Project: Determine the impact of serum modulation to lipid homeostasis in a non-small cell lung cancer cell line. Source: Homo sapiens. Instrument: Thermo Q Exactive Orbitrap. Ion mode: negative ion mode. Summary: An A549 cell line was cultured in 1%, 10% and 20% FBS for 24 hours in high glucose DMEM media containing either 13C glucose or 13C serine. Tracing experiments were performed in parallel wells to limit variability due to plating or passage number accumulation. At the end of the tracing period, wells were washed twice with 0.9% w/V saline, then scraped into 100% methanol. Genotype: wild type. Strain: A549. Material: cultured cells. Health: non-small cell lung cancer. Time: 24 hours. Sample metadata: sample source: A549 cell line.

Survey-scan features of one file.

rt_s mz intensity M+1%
1495 655.119 4.5e4 -
1496 872.237 5.6e4 -
1496 469.104 4.5e4 -
1497 1071.226 4.8e4 -
1498 377.097 6.8e4 -
1498 1183.236 5.7e4 -
1498 802.156 4.7e4 -
1499 1013.242 5.5e4 -
1500 1119.222 5.2e4 -
1500 1046.206 4.5e4 -
1501 680.196 4.5e4 -
1501 1052.234 5.4e4 -
1503 602.130 4.8e4 -
1503 410.162 4.4e4 -
1503 855.202 7.5e4 -
1504 723.163 4.7e4 -
1504 634.153 4.6e4 -
1505 738.143 5.0e4 -
1507 647.130 5.8e4 -
1507 507.122 5.2e4 -
1507 268.801 4.4e4 -
1508 719.132 5.2e4 -
1508 709.167 4.5e4 -
1509 523.510 5.0e4 -
1510 930.244 4.4e4 -
1510 1014.180 5.1e4 -
1510 997.209 5.0e4 -
1512 1137.213 4.4e4 -
1513 873.194 5.2e4 -
1513 425.400 4.8e4 -
1514 1061.223 4.4e4 -
1515 851.192 4.7e4 -
1516 507.122 4.8e4 -
1517 738.202 4.6e4 -
1517 1127.289 4.4e4 -
1518 538.152 5.4e4 -
1518 969.214 4.9e4 -
1518 787.177 4.6e4 -
1519 1101.237 4.9e4 -
1519 1047.242 4.7e4 -
1519 951.245 4.7e4 -
1519 808.222 5.6e4 -
1519 225.025 5.2e4 -
1520 859.197 7.6e4 -
1520 866.171 5.3e4 -
1520 649.653 5.2e4 -
1520 719.132 5.0e4 -
1520 602.130 4.7e4 -
1522 814.157 4.8e4 -
1523 461.100 4.8e4 -
1524 423.103 1.9e5 -
1524 853.227 5.4e4 -
1524 810.200 5.0e4 -
1524 296.890 4.7e4 -
1524 997.209 4.5e4 -
1525 889.189 5.1e4 -
1525 1071.225 5.1e4 -
1525 661.185 4.7e4 -
1526 1114.240 5.3e4 -
1526 680.195 4.9e4 -
1526 1041.200 6.5e4 -
1526 485.100 4.7e4 -
1530 1116.248 5.5e4 -
1531 1145.245 6.1e4 -
1531 944.169 5.5e4 -
1531 987.224 5.0e4 -
1531 606.116 4.4e4 -
1531 1174.244 4.8e4 -
1534 869.181 6.1e4 -
1534 881.156 5.4e4 -
1535 1137.212 5.6e4 -
1535 860.193 4.4e4 -
1535 507.122 4.4e4 -
1536 1009.184 5.9e4 -
1536 953.203 5.5e4 -
1536 630.115 4.9e4 -
1536 680.195 4.7e4 -
1537 945.170 6.9e4 -
1537 924.207 5.0e4 -
1539 477.086 4.4e4 -
1539 1183.236 5.6e4 -
1539 825.175 5.2e4 -
1539 1169.227 4.4e4 -
1539 410.162 4.4e4 -
1540 880.154 5.6e4 -
1540 1046.205 4.7e4 -
1540 1127.288 4.4e4 -
1543 507.121 4.7e4 -
1544 459.327 9.8e4 -
1544 1047.242 4.4e4 -
1544 645.133 5.7e4 -
1544 987.224 5.0e4 -
1544 738.202 4.6e4 -
1545 738.143 5.2e4 -
1545 773.181 4.5e4 -
1545 553.504 5.5e4 -
1545 537.526 4.7e4 -
1545 997.209 4.5e4 -
1546 787.177 4.8e4 -
1546 572.119 4.4e4 -
